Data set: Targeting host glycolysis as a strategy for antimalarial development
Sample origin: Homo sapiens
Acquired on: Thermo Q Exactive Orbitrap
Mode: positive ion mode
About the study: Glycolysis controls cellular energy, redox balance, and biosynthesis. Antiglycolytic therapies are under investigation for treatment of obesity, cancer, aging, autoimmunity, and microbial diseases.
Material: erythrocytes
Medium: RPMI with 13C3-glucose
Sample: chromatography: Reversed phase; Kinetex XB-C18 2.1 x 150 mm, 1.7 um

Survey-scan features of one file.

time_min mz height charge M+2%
1.07 176.936 1.7e5 - -
1.07 294.939 1.6e5 - -
1.07 800.708 1.6e5 - -
1.07 332.832 1.6e5 - -
1.07 282.816 1.5e5 - -
1.07 126.921 1.3e5 - -
1.07 166.951 1.3e5 - -
1.07 369.250 1.2e5 - -
1.07 882.671 1.2e5 - -
1.07 678.709 1.1e5 - -
1.07 380.898 9.7e4 - -
1.08 564.796 3.6e5 - -
1.08 662.733 3.2e5 - -
1.08 216.015 3.1e5 - -
1.08 280.819 2.8e5 - -
1.08 360.833 2.7e5 - -
1.08 500.755 2.6e5 - -
1.08 268.840 2.5e5 - -
1.08 418.791 2.3e5 - -
1.08 594.746 2.1e5 - -
1.08 444.794 1.9e5 - -
1.08 746.697 1.7e5 - -
1.08 638.728 1.6e5 - -
1.08 720.691 1.6e5 - -
1.08 570.740 1.4e5 - -
1.08 432.767 1.3e5 - -
1.09 197.101 3.3e5 - -
1.09 181.073 2.7e5 - -
1.09 108.949 2.3e5 - -
1.09 483.076 2.3e5 - -
1.09 251.031 2.1e5 - -
1.09 223.025 2.0e5 - -
1.09 497.129 1.9e5 - -
1.09 231.989 1.3e5 - -
1.09 578.936 1.2e5 - -
1.09 183.074 1.1e5 - -
1.10 672.928 3.6e5 - -
1.10 806.904 3.5e5 - -
1.10 237.147 3.1e5 - -
1.10 644.926 2.8e5 - -
